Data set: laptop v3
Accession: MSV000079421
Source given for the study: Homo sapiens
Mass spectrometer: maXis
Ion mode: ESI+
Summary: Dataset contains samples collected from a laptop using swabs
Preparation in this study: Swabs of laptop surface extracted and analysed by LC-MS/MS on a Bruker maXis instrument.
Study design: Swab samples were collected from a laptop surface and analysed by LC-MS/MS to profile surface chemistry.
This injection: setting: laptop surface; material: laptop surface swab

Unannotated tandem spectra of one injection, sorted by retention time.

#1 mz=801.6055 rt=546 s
129.9986 : 6 | 152.0812 : 7 | 159.9693 : 6 | 206.0955 : 6 | 211.0089 : 7 | 223.9366 : 6 | 226.9480 : 25 | 266.1957 : 7 | 279.1418 : 6 | 281.0721 : 6 | 289.8745 : 6 | 362.9480 : 6 | 377.1967 : 6 | 397.2055 : 6 | 430.2934 : 6 | 455.3942 : 6 | 545.3482 : 6 | 559.3836 : 11 | 560.4151 : 6 | 561.3381 : 6 | 581.8994 : 7 | 612.3936 : 6 | 652.9014 : 6 | 660.9592 : 6 | 666.5434 : 6 | 694.9528 : 6 | 749.0317 : 6 | 755.6204 : 9 | 781.5116 : 6 | 781.8911 : 6 | 798.5852 : 8 | 798.6403 : 9 | 799.0530 : 6 | 799.6265 : 22 | 799.7324 : 7 | 801.5979 : 100

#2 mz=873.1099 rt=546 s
158.9655 : 13 | 165.0977 : 15 | 226.9515 : 56 | 231.1987 : 16 | 249.0303 : 12 | 265.9638 : 30 | 266.9716 : 12 | 294.9422 : 17 | 327.0017 : 14 | 362.9219 : 40 | 365.1438 : 13 | 415.7098 : 15 | 430.9088 : 39 | 455.9800 : 14 | 469.9221 : 26 | 473.3133 : 12 | 475.2188 : 14 | 492.2903 : 13 | 496.8298 : 15 | 532.8615 : 14 | 537.8942 : 15 | 559.5132 : 16 | 566.8916 : 21 | 570.3680 : 12 | 588.2388 : 13 | 593.3815 : 13 | 733.5585 : 13 | 741.6215 : 15 | 802.0928 : 13 | 802.5986 : 14 | 867.5676 : 13 | 869.6453 : 28 | 870.6367 : 25 | 871.0032 : 14 | 871.5414 : 23 | 873.1144 : 100

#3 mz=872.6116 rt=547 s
155.1079 : 7 | 158.9619 : 12 | 185.1362 : 7 | 226.9529 : 39 | 265.9704 : 10 | 267.0990 : 8 | 291.1360 : 8 | 333.1368 : 7 | 351.2217 : 8 | 362.9202 : 16 | 362.9906 : 7 | 386.2889 : 9 | 388.2494 : 7 | 401.9395 : 14 | 430.9230 : 21 | 433.3233 : 7 | 435.3332 : 8 | 440.2678 : 7 | 457.3027 : 7 | 469.9196 : 21 | 498.9004 : 12 | 565.4317 : 10 | 566.8917 : 13 | 600.5054 : 7 | 612.3902 : 10 | 614.3946 : 7 | 634.8668 : 7 | 728.5455 : 8 | 803.5090 : 7 | 851.2474 : 8 | 869.0581 : 8 | 869.2633 : 9 | 869.6501 : 16 | 870.6484 : 16 | 871.0329 : 7 | 872.6200 : 100

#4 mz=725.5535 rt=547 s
158.9627 : 17 | 211.1221 : 10 | 226.9566 : 12 | 254.1960 : 11 | 331.2015 : 11 | 437.2813 : 12 | 445.2856 : 13 | 447.2885 : 13 | 503.3145 : 14 | 645.1118 : 11 | 659.4919 : 12 | 669.4770 : 11 | 685.4286 : 24 | 689.9678 : 14 | 721.9999 : 11 | 723.1817 : 12 | 723.4893 : 18 | 723.5289 : 10 | 723.6206 : 11 | 725.5487 : 100

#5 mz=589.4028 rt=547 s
155.9684 : 13 | 175.0737 : 10 | 197.9788 : 11 | 219.1012 : 14 | 220.0618 : 13 | 251.1599 : 10 | 275.1549 : 12 | 277.1626 : 10 | 303.1813 : 11 | 305.1737 : 11 | 363.2823 : 11 | 429.3215 : 10 | 521.4186 : 16 | 522.4211 : 23 | 527.8666 : 11 | 552.7697 : 11 | 555.8408 : 11 | 571.4243 : 10 | 584.4268 : 13 | 586.4227 : 19 | 586.4665 : 21 | 586.5029 : 18 | 586.9199 : 10 | 587.4192 : 20 | 587.4655 : 31 | 587.4819 : 33 | 589.4049 : 100

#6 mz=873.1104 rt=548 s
158.9637 : 12 | 177.0181 : 6 | 183.0990 : 6 | 191.0723 : 7 | 226.9509 : 25 | 265.9595 : 18 | 288.9515 : 6 | 294.9425 : 14 | 362.9253 : 11 | 365.1288 : 7 | 407.2561 : 7 | 422.8647 : 6 | 430.9117 : 10 | 431.9164 : 6 | 435.8601 : 6 | 465.2203 : 6 | 469.9144 : 18 | 518.7776 : 6 | 554.9033 : 6 | 563.4661 : 7 | 566.8716 : 7 | 576.3926 : 9 | 605.8951 : 7 | 673.8961 : 7 | 681.5316 : 7 | 741.8815 : 8 | 824.1972 : 6 | 853.2904 : 8 | 869.6455 : 21 | 870.1219 : 7 | 870.2574 : 6 | 870.5476 : 7 | 870.6038 : 8 | 870.6750 : 21 | 873.1131 : 100

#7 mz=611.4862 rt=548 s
101.9802 : 10 | 135.0047 : 8 | 148.8472 : 7 | 177.0895 : 10 | 197.9787 : 7 | 206.1588 : 8 | 226.9542 : 8 | 233.0624 : 7 | 241.0685 : 8 | 255.2257 : 10 | 267.1509 : 15 | 283.2906 : 8 | 287.1796 : 10 | 300.2310 : 8 | 329.0877 : 8 | 330.2105 : 8 | 341.2170 : 8 | 353.8089 : 7 | 359.2268 : 8 | 359.2532 : 9 | 364.0406 : 9 | 366.1417 : 9 | 390.0694 : 9 | 411.2991 : 9 | 429.3708 : 7 | 463.2495 : 9 | 469.3598 : 8 | 528.4056 : 10 | 542.4067 : 9 | 568.4048 : 11 | 589.7258 : 12 | 609.4340 : 14 | 609.5244 : 8 | 609.7551 : 9 | 609.8926 : 11 | 611.4891 : 100

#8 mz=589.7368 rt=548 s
92.0227 : 14 | 129.9866 : 8 | 149.1093 : 9 | 158.9641 : 8 | 175.1131 : 7 | 195.1018 : 7 | 206.8932 : 8 | 214.1579 : 9 | 227.9543 : 11 | 250.1649 : 9 | 261.1077 : 7 | 275.1610 : 16 | 291.2003 : 8 | 306.2109 : 8 | 307.1581 : 8 | 307.2034 : 10 | 317.9255 : 7 | 325.7378 : 8 | 351.0129 : 9 | 365.1569 : 10 | 370.8866 : 7 | 385.1757 : 7 | 390.0537 : 7 | 395.3577 : 8 | 419.1681 : 7 | 521.4063 : 7 | 521.4329 : 10 | 523.4304 : 14 | 537.3428 : 7 | 555.3438 : 8 | 586.4562 : 8 | 586.5001 : 17 | 587.3192 : 9 | 587.4678 : 22 | 587.5577 : 14 | 589.7358 : 100

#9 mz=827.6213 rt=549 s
114.0533 : 10 | 149.1287 : 11 | 163.0705 : 11 | 164.0674 : 13 | 184.8927 : 15 | 189.0555 : 10 | 217.0895 : 16 | 219.0746 : 12 | 226.9499 : 26 | 233.0837 : 13 | 257.1130 : 11 | 265.9668 : 31 | 352.9080 : 11 | 475.2934 : 11 | 487.2603 : 12 | 497.3407 : 11 | 504.3254 : 11 | 515.3508 : 11 | 541.3853 : 11 | 545.3552 : 13 | 569.3602 : 15 | 571.3640 : 13 | 576.3496 : 11 | 632.2416 : 12 | 700.4693 : 11 | 703.5198 : 12 | 728.5276 : 11 | 734.0125 : 12 | 772.4963 : 12 | 791.3795 : 14 | 824.5847 : 17 | 824.6073 : 15 | 824.6299 : 15 | 825.5224 : 16 | 825.6266 : 31 | 827.6270 : 100

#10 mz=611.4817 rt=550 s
129.9885 : 11 | 199.0009 : 10 | 203.0750 : 12 | 227.1200 : 9 | 227.9328 : 9 | 233.1082 : 10 | 238.1163 : 9 | 241.0711 : 9 | 263.1161 : 11 | 267.1514 : 10 | 319.1742 : 11 | 321.1276 : 10 | 323.2477 : 9 | 329.2060 : 17 | 331.2151 : 11 | 337.0710 : 16 | 337.1038 : 11 | 369.7150 : 12 | 371.0506 : 13 | 391.0039 : 12 | 391.2517 : 10 | 406.3048 : 10 | 416.3791 : 10 | 441.7492 : 10 | 469.3805 : 9 | 520.3948 : 10 | 522.4381 : 14 | 576.8932 : 15 | 589.3873 : 11 | 590.0579 : 12 | 591.1168 : 10 | 608.4725 : 16 | 609.4130 : 25 | 609.4800 : 12 | 609.7234 : 10 | 611.4828 : 100

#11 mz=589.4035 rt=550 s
62.9136 : 10 | 158.9523 : 8 | 185.1141 : 9 | 211.0436 : 9 | 217.0393 : 9 | 231.1292 : 9 | 249.9475 : 7 | 261.1554 : 8 | 275.1627 : 9 | 277.1454 : 8 | 305.2299 : 9 | 331.1392 : 7 | 337.0892 : 9 | 365.1393 : 8 | 365.2474 : 9 | 405.0833 : 8 | 473.0755 : 7 | 482.3939 : 7 | 487.3286 : 8 | 521.4160 : 8 | 533.3253 : 8 | 543.2443 : 8 | 548.3684 : 8 | 581.9331 : 8 | 585.4113 : 8 | 587.4670 : 28 | 587.5457 : 9 | 589.4059 : 100

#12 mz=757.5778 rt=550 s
134.9628 : 6 | 217.0130 : 7 | 226.9487 : 12 | 265.9587 : 7 | 348.9513 : 9 | 362.9296 : 7 | 365.1290 : 9 | 385.2608 : 7 | 401.9237 : 8 | 445.2357 : 6 | 469.9217 : 8 | 488.8706 : 7 | 514.3611 : 11 | 587.4819 : 6 | 620.4905 : 6 | 687.1380 : 7 | 692.5606 : 8 | 704.8430 : 6 | 722.9817 : 7 | 725.5076 : 9 | 726.0380 : 7 | 726.5256 : 6 | 727.5074 : 100 | 727.9199 : 6 | 728.0110 : 58 | 728.1023 : 7 | 728.5107 : 31 | 728.9449 : 7 | 729.0095 : 11 | 733.1602 : 7 | 738.4841 : 7 | 739.2408 : 6 | 754.5820 : 8 | 755.0060 : 9 | 755.5847 : 22 | 757.5753 : 60

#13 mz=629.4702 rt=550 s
69.0896 : 22 | 107.0848 : 18 | 138.0504 : 18 | 173.0218 : 16 | 191.0283 : 26 | 197.9756 : 16 | 205.1147 : 19 | 223.1636 : 16 | 226.9501 : 23 | 297.2815 : 18 | 308.7837 : 16 | 317.1743 : 100 | 318.1741 : 23 | 331.1971 : 16 | 334.9641 : 16 | 343.1794 : 19 | 345.1977 : 18 | 347.2338 : 16 | 375.2526 : 18 | 379.2077 : 16 | 510.9123 : 16 | 559.4440 : 20 | 560.5303 : 16 | 573.5496 : 16 | 581.3912 : 16 | 609.7550 : 22 | 626.4189 : 18 | 626.4991 : 34 | 627.4968 : 19 | 627.7584 : 16 | 629.4663 : 32

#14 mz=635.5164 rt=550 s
106.1014 : 12 | 109.0714 : 11 | 122.9439 : 10 | 133.1027 : 9 | 145.1031 : 11 | 158.9620 : 52 | 158.9824 : 11 | 159.1103 : 9 | 160.9693 : 9 | 173.1814 : 9 | 225.1100 : 14 | 226.9508 : 88 | 228.9501 : 10 | 247.1605 : 10 | 265.9620 : 12 | 291.1414 : 10 | 294.9347 : 20 | 295.9287 : 9 | 303.0970 : 10 | 362.9218 : 42 | 363.9327 : 15 | 364.9435 : 10 | 365.1383 : 18 | 371.1988 : 12 | 392.1805 : 10 | 430.9082 : 25 | 602.4169 : 10 | 607.3944 : 11 | 619.4755 : 9 | 628.5857 : 13 | 632.4317 : 18 | 632.4841 : 17 | 632.9473 : 11 | 633.4312 : 13 | 633.5049 : 100 | 635.5174 : 31

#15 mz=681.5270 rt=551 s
95.0883 : 13 | 113.0572 : 14 | 204.2413 : 16 | 239.1173 : 13 | 245.1109 : 12 | 267.1212 : 14 | 275.1463 : 13 | 361.1962 : 12 | 371.2996 : 12 | 385.2218 : 13 | 385.2608 : 11 | 399.1936 : 13 | 401.2296 : 86 | 402.2421 : 24 | 403.2923 : 11 | 412.2668 : 12 | 429.2464 : 18 | 462.9191 : 11 | 477.3322 : 12 | 547.4111 : 14 | 605.2449 : 11 | 608.4093 : 13 | 617.9274 : 12 | 618.5157 : 11 | 653.3436 : 12 | 658.7272 : 10 | 674.0548 : 13 | 678.9631 : 11 | 679.4554 : 11 | 679.5294 : 30 | 679.9951 : 15 | 681.5255 : 100

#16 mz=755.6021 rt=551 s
130.9708 : 21 | 145.0696 : 21 | 158.9598 : 23 | 187.1869 : 24 | 221.1039 : 27 | 226.9509 : 100 | 265.9624 : 25 | 299.2011 : 25 | 317.0144 : 23 | 337.0199 : 28 | 398.0740 : 26 | 400.9635 : 22 | 401.2397 : 24 | 413.2525 : 22 | 427.3944 : 26 | 430.9908 : 21 | 471.3035 : 53 | 475.3315 : 23 | 485.2883 : 22 | 487.3110 : 32 | 488.3124 : 24 | 527.3812 : 23 | 561.6822 : 26 | 617.4825 : 22 | 632.4304 : 22 | 636.3671 : 23 | 649.5472 : 22 | 670.4355 : 23 | 685.5207 : 35 | 689.9871 : 24 | 691.5392 : 27 | 720.4763 : 23 | 721.5014 : 25 | 752.5439 : 22 | 753.5439 : 28 | 753.5998 : 42

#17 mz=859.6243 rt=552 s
95.0883 : 14 | 129.9896 : 16 | 175.1417 : 17 | 175.9585 : 16 | 226.9517 : 33 | 243.9479 : 15 | 265.9619 : 23 | 275.8922 : 16 | 276.1268 : 13 | 290.1759 : 13 | 304.9763 : 14 | 318.2974 : 17 | 334.2330 : 16 | 362.9261 : 14 | 389.2679 : 13 | 401.9254 : 20 | 468.4132 : 17 | 469.9221 : 30 | 524.8270 : 14 | 548.3358 : 14 | 563.8758 : 14 | 613.5309 : 16 | 654.8490 : 15 | 722.5113 : 17 | 755.5386 : 14 | 759.4955 : 14 | 796.5946 : 13 | 827.7332 : 14 | 834.2164 : 13 | 840.5922 : 17 | 857.1038 : 14 | 857.6254 : 52 | 857.6652 : 100 | 859.6229 : 74

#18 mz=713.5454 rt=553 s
123.8985 : 12 | 158.9675 : 12 | 164.9293 : 11 | 173.1511 : 20 | 175.1287 : 11 | 206.0872 : 16 | 211.0813 : 11 | 221.1159 : 10 | 221.9801 : 13 | 253.0950 : 10 | 265.9586 : 21 | 270.0282 : 11 | 271.1731 : 11 | 279.1920 : 12 | 303.1180 : 13 | 305.2231 : 11 | 307.9503 : 11 | 329.1667 : 11 | 367.2494 : 12 | 401.2246 : 43 | 403.2308 : 16 | 429.2517 : 12 | 429.2815 : 16 | 431.2722 : 15 | 471.3086 : 11 | 577.5909 : 15 | 604.4042 : 11 | 647.4615 : 11 | 683.4705 : 15 | 710.5434 : 15 | 710.9915 : 13 | 711.4529 : 17 | 711.5016 : 17 | 711.5789 : 18 | 711.9905 : 12 | 713.5488 : 100

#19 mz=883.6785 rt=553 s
48.9300 : 25 | 129.9884 : 40 | 157.1077 : 26 | 158.9657 : 28 | 165.0417 : 26 | 165.9600 : 23 | 191.0620 : 47 | 222.9589 : 25 | 226.9518 : 39 | 265.9611 : 37 | 319.1887 : 23 | 322.2013 : 22 | 323.8525 : 33 | 353.0534 : 23 | 384.3172 : 23 | 387.2034 : 26 | 441.3234 : 23 | 480.0823 : 24 | 513.3293 : 23 | 515.3451 : 25 | 516.3342 : 25 | 549.4218 : 23 | 613.4061 : 29 | 616.4235 : 29 | 629.3742 : 32 | 629.4244 : 36 | 630.4048 : 28 | 640.9507 : 24 | 748.0260 : 24 | 849.1066 : 23 | 850.6138 : 25 | 860.9334 : 26 | 881.5849 : 30 | 881.6400 : 68 | 882.1373 : 26 | 883.6741 : 100

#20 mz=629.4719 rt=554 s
107.9862 : 21 | 158.9590 : 28 | 204.1083 : 22 | 226.9507 : 33 | 229.0847 : 22 | 231.0603 : 19 | 237.2248 : 18 | 239.0014 : 20 | 251.2041 : 18 | 255.2280 : 21 | 265.1139 : 21 | 273.1419 : 20 | 315.1499 : 18 | 317.1732 : 100 | 318.1829 : 29 | 345.2014 : 18 | 345.2697 : 22 | 347.2219 : 39 | 351.1957 : 20 | 365.1533 : 18 | 371.2316 : 18 | 377.2866 : 21 | 447.2003 : 20 | 495.3917 : 20 | 564.4777 : 18 | 569.3110 : 18 | 574.3848 : 18 | 610.4137 : 20 | 614.0547 : 24 | 625.9478 : 20 | 626.5073 : 51 | 626.9581 : 24 | 627.2967 : 23 | 627.4839 : 31 | 627.9443 : 20 | 629.4686 : 48

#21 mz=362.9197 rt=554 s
45.9379 : 24 | 105.0331 : 22 | 115.9042 : 20 | 125.8674 : 23 | 140.0556 : 26 | 142.0868 : 17 | 153.0838 : 23 | 158.9634 : 100 | 159.9697 : 18 | 166.0730 : 17 | 178.1736 : 21 | 185.1443 : 19 | 209.0814 : 25 | 226.9501 : 47 | 226.9846 : 49 | 230.2026 : 24 | 233.7613 : 18 | 243.1021 : 18 | 248.9400 : 22 | 282.0038 : 18 | 291.7097 : 17 | 307.1513 : 18 | 317.1710 : 19 | 318.8305 : 19 | 329.2033 : 17 | 334.0957 : 18 | 336.1743 : 19 | 342.2575 : 27 | 343.0194 : 24 | 344.2802 : 20 | 348.1949 : 19 | 349.1491 : 19 | 349.2011 : 22 | 360.2265 : 24 | 361.2248 : 19 | 361.2635 : 33

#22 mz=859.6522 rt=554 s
129.9850 : 18 | 142.9366 : 22 | 166.1217 : 20 | 208.1337 : 22 | 218.0165 : 19 | 226.9540 : 46 | 261.1496 : 19 | 265.9585 : 30 | 330.2324 : 23 | 361.2462 : 23 | 362.9868 : 20 | 375.2115 : 20 | 415.8812 : 24 | 418.9323 : 23 | 419.3475 : 19 | 431.0770 : 22 | 469.9591 : 19 | 485.3257 : 21 | 566.3731 : 22 | 729.5482 : 20 | 754.0327 : 23 | 809.9026 : 19 | 813.1995 : 19 | 817.8731 : 21 | 826.5914 : 29 | 827.0375 : 21 | 828.5936 : 20 | 830.6113 : 33 | 843.5256 : 19 | 852.7973 : 27 | 855.6470 : 34 | 856.5364 : 21 | 856.5848 : 28 | 857.5350 : 20 | 857.6643 : 100 | 857.7954 : 26

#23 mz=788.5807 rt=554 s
107.9676 : 23 | 158.9620 : 20 | 177.1558 : 22 | 192.1027 : 23 | 193.1045 : 21 | 226.9512 : 51 | 243.9379 : 22 | 261.1464 : 19 | 265.9539 : 20 | 290.1597 : 19 | 353.1848 : 20 | 393.2494 : 24 | 453.8860 : 19 | 457.0434 : 19 | 504.2831 : 21 | 504.3367 : 25 | 530.3458 : 23 | 531.3583 : 22 | 586.4861 : 25 | 604.4102 : 21 | 616.8913 : 20 | 719.5710 : 24 | 727.9968 : 20 | 752.5754 : 25 | 755.5256 : 44 | 756.3851 : 20 | 756.5383 : 85 | 757.0297 : 36 | 757.5262 : 38 | 764.2287 : 21 | 764.8665 : 21 | 770.1772 : 27 | 784.5317 : 64 | 785.5565 : 59 | 786.5584 : 72 | 788.5793 : 100

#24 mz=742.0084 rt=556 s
169.0898 : 19 | 211.1508 : 17 | 226.9509 : 100 | 263.1519 : 17 | 265.9640 : 53 | 283.1667 : 17 | 351.0426 : 15 | 362.9262 : 25 | 365.1395 : 18 | 401.9345 : 27 | 407.3322 : 18 | 430.9077 : 18 | 464.1656 : 16 | 469.9254 : 33 | 534.1576 : 15 | 537.9127 : 15 | 604.3717 : 15 | 606.4499 : 16 | 609.4260 : 17 | 670.5601 : 15 | 673.4910 : 16 | 673.5294 : 20 | 723.8867 : 19 | 725.2355 : 19 | 738.4904 : 30 | 738.5704 : 26 | 739.0248 : 26 | 739.5093 : 44 | 739.5713 : 36 | 739.7935 : 25 | 740.0327 : 20 | 740.4955 : 26 | 742.0045 : 55

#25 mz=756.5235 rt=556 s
129.9844 : 2 | 157.0868 : 2 | 197.9774 : 2 | 217.0851 : 2 | 226.9487 : 3 | 233.1671 : 2 | 271.1355 : 2 | 276.9421 : 2 | 351.0348 : 2 | 362.9170 : 5 | 393.7119 : 2 | 455.2813 : 2 | 473.2823 : 2 | 604.0341 : 2 | 676.3766 : 2 | 692.8961 : 2 | 719.4802 : 2 | 727.5096 : 2 | 734.5247 : 2 | 734.5624 : 2 | 747.4996 : 2 | 753.5420 : 6 | 754.1643 : 2 | 754.5662 : 4 | 754.7663 : 2 | 754.8235 : 3 | 756.5231 : 100

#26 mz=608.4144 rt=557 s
111.9493 : 10 | 159.0318 : 11 | 191.0141 : 9 | 197.9726 : 19 | 198.9466 : 12 | 211.0974 : 9 | 223.1298 : 11 | 226.9518 : 18 | 227.9467 : 9 | 242.9228 : 11 | 246.2223 : 11 | 265.9649 : 15 | 283.2619 : 10 | 291.1610 : 15 | 291.2051 : 9 | 298.0793 : 15 | 352.2000 : 10 | 353.2755 : 11 | 365.1306 : 18 | 366.1544 : 10 | 412.1920 : 9 | 439.2804 : 9 | 469.2403 : 10 | 469.8952 : 9 | 520.8323 : 9 | 527.3831 : 9 | 577.6210 : 11 | 589.3864 : 9 | 590.0749 : 11 | 599.8726 : 9 | 604.7332 : 13 | 605.2761 : 9 | 605.3887 : 10 | 605.4515 : 10 | 606.4869 : 16 | 608.4155 : 100

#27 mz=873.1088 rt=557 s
130.0025 : 3 | 192.1040 : 3 | 226.9492 : 17 | 227.9557 : 3 | 228.8062 : 4 | 250.3111 : 4 | 265.9590 : 8 | 282.9775 : 3 | 283.2586 : 4 | 294.9355 : 3 | 295.1581 : 4 | 362.9240 : 5 | 426.9690 : 3 | 431.9212 : 3 | 435.1724 : 3 | 461.7581 : 3 | 464.8398 : 4 | 469.9814 : 3 | 499.5215 : 3 | 566.9985 : 3 | 573.4087 : 3 | 586.9152 : 4 | 666.7866 : 4 | 673.2824 : 3 | 686.4728 : 3 | 711.1252 : 3 | 751.7736 : 4 | 779.8925 : 4 | 839.5678 : 3 | 865.3508 : 3 | 867.3643 : 3 | 869.5914 : 6 | 869.6339 : 11 | 870.5877 : 5 | 870.6387 : 7 | 873.1085 : 100

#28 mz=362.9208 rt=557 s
90.9735 : 20 | 109.8969 : 19 | 119.8889 : 23 | 120.9844 : 21 | 129.9821 : 16 | 134.0926 : 15 | 141.9412 : 17 | 158.9612 : 54 | 159.9710 : 29 | 183.0896 : 21 | 193.0864 : 18 | 215.1324 : 23 | 220.9845 : 19 | 226.9483 : 100 | 240.9063 : 17 | 243.0977 : 27 | 244.1020 : 22 | 248.9650 : 27 | 251.1140 : 16 | 252.1071 : 21 | 269.8045 : 24 | 271.1290 : 30 | 277.1407 : 22 | 280.1148 : 24 | 303.1564 : 21 | 305.2179 : 27 | 330.3817 : 21 | 344.8755 : 15 | 347.1837 : 30 | 361.1613 : 20 | 361.1820 : 18 | 361.2354 : 17 | 361.2491 : 19

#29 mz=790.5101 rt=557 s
158.9866 : 14 | 226.9497 : 43 | 292.3192 : 13 | 294.9308 : 14 | 319.9191 : 16 | 335.2027 : 14 | 355.0343 : 13 | 381.1794 : 15 | 407.0968 : 14 | 420.8768 : 20 | 447.9668 : 13 | 503.2706 : 13 | 517.0770 : 13 | 531.5194 : 17 | 583.4374 : 14 | 628.1788 : 13 | 658.7596 : 14 | 688.4331 : 14 | 708.5398 : 13 | 719.5176 : 15 | 734.7781 : 13 | 739.4480 : 16 | 755.1249 : 15 | 755.4984 : 13 | 756.5176 : 100 | 756.6448 : 13 | 757.0170 : 67 | 757.5306 : 33 | 758.0420 : 21 | 758.5214 : 13 | 786.8773 : 15 | 787.5815 : 53 | 788.0800 : 21 | 788.5360 : 18 | 788.5953 : 17

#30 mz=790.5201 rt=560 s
129.9921 : 4 | 226.9510 : 16 | 248.1593 : 5 | 265.9624 : 6 | 323.2413 : 4 | 327.2470 : 4 | 380.0648 : 4 | 423.1593 : 4 | 430.9103 : 5 | 437.2937 : 4 | 532.4360 : 5 | 539.3223 : 5 | 567.9026 : 4 | 600.8757 : 4 | 616.0616 : 4 | 655.4510 : 4 | 657.3106 : 4 | 670.1178 : 6 | 673.4960 : 4 | 724.5347 : 4 | 744.1761 : 4 | 754.5294 : 5 | 756.5264 : 100 | 757.0289 : 64 | 757.4272 : 5 | 757.5323 : 29 | 758.0296 : 9 | 758.5125 : 5 | 758.5500 : 6 | 763.8687 : 6 | 764.1845 : 4 | 777.0020 : 5 | 787.5648 : 21 | 788.0853 : 9 | 788.5236 : 8 | 788.5754 : 9

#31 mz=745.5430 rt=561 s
115.1071 : 28 | 129.9863 : 43 | 173.1547 : 40 | 185.1370 : 93 | 226.9549 : 74 | 243.1772 : 58 | 249.1441 : 26 | 255.1556 : 26 | 265.9590 : 100 | 298.2054 : 29 | 301.0519 : 25 | 307.1724 : 27 | 337.1204 : 31 | 347.1791 : 28 | 362.9264 : 28 | 430.9509 : 29 | 431.2778 : 37 | 469.9290 : 47 | 543.3572 : 25 | 625.4855 : 25 | 659.4633 : 25 | 683.6625 : 25 | 709.3732 : 30 | 714.4916 : 30 | 720.2437 : 26 | 724.8265 : 28 | 725.1457 : 28 | 739.3080 : 28 | 741.5497 : 43 | 742.0098 : 43 | 742.5173 : 32 | 742.5372 : 43 | 742.5598 : 51 | 743.3903 : 32 | 743.5502 : 90 | 745.5438 : 68

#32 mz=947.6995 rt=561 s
88.8647 : 13 | 129.9855 : 24 | 161.1974 : 12 | 163.1443 : 11 | 184.9145 : 12 | 197.9716 : 11 | 209.1103 : 11 | 226.9504 : 44 | 227.2136 : 12 | 261.1594 : 13 | 265.9660 : 26 | 267.1557 : 15 | 269.9668 : 12 | 291.2312 : 11 | 307.2073 : 12 | 333.2024 : 16 | 365.1352 : 21 | 366.1422 : 14 | 401.9339 : 22 | 419.3070 : 11 | 430.9198 : 17 | 469.9290 : 15 | 541.8240 : 12 | 627.4016 : 12 | 678.4580 : 12 | 771.5192 : 11 | 806.1180 : 11 | 882.7712 : 11 | 918.1715 : 18 | 943.6836 : 13 | 943.7261 : 23 | 944.7048 : 11 | 944.8639 : 14 | 945.7152 : 25 | 946.1873 : 14 | 947.7006 : 100

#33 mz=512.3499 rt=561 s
110.1042 : 82 | 129.9922 : 80 | 135.0094 : 92 | 149.0974 : 78 | 158.0566 : 98 | 173.0773 : 82 | 177.0898 : 88 | 226.9409 : 84 | 227.1327 : 61 | 237.9759 : 82 | 243.9293 : 94 | 263.1169 : 76 | 307.1863 : 80 | 309.1691 : 88 | 329.1927 : 63 | 335.0816 : 80 | 374.2108 : 100 | 375.1847 : 84 | 378.1138 : 92 | 379.2437 : 84 | 381.2873 : 80 | 400.2245 : 63 | 448.7999 : 63 | 509.2208 : 76 | 509.8582 : 67 | 510.4376 : 76

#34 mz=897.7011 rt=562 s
113.0596 : 39 | 163.1062 : 41 | 178.0039 : 38 | 197.9902 : 40 | 226.9547 : 55 | 231.1783 : 43 | 251.1223 : 36 | 312.2045 : 44 | 328.2121 : 39 | 388.2497 : 39 | 418.9406 : 49 | 430.9109 : 71 | 431.9215 : 42 | 437.1943 : 40 | 449.2719 : 68 | 471.9315 : 37 | 488.9248 : 36 | 518.3571 : 36 | 537.9315 : 36 | 569.2971 : 36 | 627.4415 : 38 | 687.4946 : 43 | 771.6242 : 39 | 792.5972 : 56 | 793.5963 : 61 | 794.5973 : 61 | 828.8460 : 47 | 859.5822 : 37 | 861.6205 : 56 | 894.0800 : 36 | 894.6199 : 37 | 894.6366 : 53 | 894.6562 : 48 | 895.2518 : 42 | 895.6548 : 100 | 896.1573 : 61

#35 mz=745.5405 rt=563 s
115.1117 : 44 | 173.1519 : 48 | 185.1393 : 32 | 226.9504 : 59 | 231.2010 : 30 | 243.1776 : 43 | 243.9550 : 19 | 265.9592 : 30 | 272.1932 : 19 | 293.6968 : 20 | 299.1540 : 24 | 306.1418 : 19 | 307.9747 : 23 | 330.2364 : 20 | 337.1055 : 72 | 338.1029 : 19 | 341.0503 : 36 | 401.9371 : 24 | 407.2150 : 21 | 429.2959 : 19 | 469.9341 : 31 | 471.2753 : 20 | 601.4226 : 22 | 641.5474 : 26 | 668.5187 : 19 | 709.3823 : 32 | 711.1366 : 21 | 716.4706 : 19 | 724.4661 : 24 | 725.1514 : 20 | 738.4543 : 22 | 741.5478 : 24 | 741.5891 : 28 | 742.5956 : 24 | 743.5516 : 100 | 743.7486 : 22

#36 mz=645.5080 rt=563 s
81.0120 : 14 | 82.8805 : 14 | 90.9728 : 18 | 129.1299 : 11 | 129.9859 : 40 | 136.0698 : 12 | 158.9595 : 14 | 163.0758 : 13 | 197.9679 : 11 | 221.1165 : 13 | 225.1472 : 15 | 226.9487 : 12 | 234.9518 : 11 | 280.2137 : 13 | 314.9901 : 14 | 315.1913 : 13 | 324.0287 : 17 | 333.1915 : 13 | 357.8117 : 12 | 359.2147 : 20 | 361.2349 : 100 | 362.1542 : 13 | 362.2279 : 21 | 375.9440 : 11 | 387.2084 : 18 | 387.2436 : 18 | 424.3634 : 12 | 493.0846 : 12 | 507.2934 : 12 | 519.4218 : 11 | 567.3206 : 12 | 642.4517 : 15 | 642.4813 : 12 | 643.0636 : 12 | 643.4875 : 31 | 645.4990 : 50

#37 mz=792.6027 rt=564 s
206.1172 : 5 | 218.9259 : 4 | 226.9509 : 8 | 227.0349 : 4 | 235.1022 : 4 | 235.1358 : 4 | 265.9590 : 8 | 270.9786 : 4 | 373.1555 : 5 | 376.3327 : 6 | 403.3593 : 4 | 451.3375 : 5 | 464.3486 : 5 | 471.3206 : 4 | 481.3544 : 5 | 482.3846 : 5 | 483.3197 : 6 | 532.3885 : 5 | 539.3609 : 4 | 564.7258 : 5 | 586.8505 : 5 | 653.5318 : 4 | 725.8455 : 4 | 756.5303 : 78 | 757.0312 : 100 | 757.5358 : 51 | 758.0344 : 13 | 758.5378 : 11 | 760.0497 : 5 | 769.4255 : 5 | 779.7359 : 5 | 788.9025 : 5 | 789.5768 : 6 | 790.5308 : 5 | 790.6628 : 4 | 792.6020 : 55

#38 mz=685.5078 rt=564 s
156.0885 : 11 | 158.9619 : 17 | 207.1521 : 10 | 215.1089 : 10 | 227.9586 : 13 | 247.1343 : 11 | 249.1610 : 13 | 265.9546 : 12 | 277.3065 : 11 | 289.1189 : 11 | 293.1327 : 14 | 357.2342 : 13 | 361.2307 : 21 | 375.2057 : 12 | 377.2324 : 19 | 378.2510 : 10 | 383.2244 : 11 | 399.2114 : 12 | 400.2264 : 12 | 401.2296 : 100 | 402.2344 : 22 | 404.2490 : 13 | 429.2663 : 11 | 432.2791 : 10 | 488.3821 : 11 | 559.3421 : 10 | 573.8876 : 11 | 666.8004 : 11 | 667.4321 : 10 | 667.4783 : 10 | 681.9823 : 10 | 682.8134 : 12 | 683.5165 : 24 | 683.5382 : 19 | 683.5547 : 24 | 685.5087 : 48

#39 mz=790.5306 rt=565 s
148.9885 : 3 | 200.9451 : 3 | 206.1653 : 3 | 217.0786 : 3 | 226.9488 : 23 | 265.1180 : 3 | 265.9653 : 5 | 267.0934 : 3 | 298.2783 : 3 | 362.9284 : 4 | 449.9308 : 3 | 533.3834 : 3 | 537.9166 : 3 | 573.8863 : 3 | 606.4328 : 3 | 724.6161 : 3 | 745.1771 : 4 | 755.5216 : 3 | 756.5310 : 100 | 757.0323 : 52 | 757.1584 : 3 | 757.3926 : 4 | 757.5348 : 32 | 757.6915 : 3 | 758.0358 : 19 | 758.5283 : 5 | 759.0240 : 3 | 767.8361 : 3 | 778.5004 : 4 | 779.8452 : 4 | 786.5507 : 3 | 786.7574 : 3 | 787.5782 : 4 | 788.0695 : 4 | 788.5571 : 4 | 788.5942 : 8

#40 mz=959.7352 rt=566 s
158.9649 : 27 | 160.9627 : 8 | 184.8880 : 9 | 207.1517 : 11 | 226.9521 : 15 | 230.0284 : 8 | 249.1573 : 11 | 265.9597 : 9 | 311.1696 : 8 | 331.2026 : 9 | 345.2006 : 8 | 401.9379 : 8 | 423.9286 : 9 | 430.9119 : 17 | 430.9809 : 8 | 508.9395 : 9 | 581.4568 : 8 | 596.8826 : 11 | 644.5635 : 10 | 647.3634 : 8 | 647.4169 : 10 | 650.4432 : 10 | 680.8595 : 8 | 686.5061 : 9 | 700.4841 : 14 | 701.4953 : 8 | 770.3503 : 10 | 849.0470 : 9 | 852.8406 : 9 | 930.1260 : 9 | 955.6934 : 12 | 955.7355 : 14 | 956.7075 : 9 | 957.7110 : 17 | 957.7628 : 10 | 959.7383 : 100
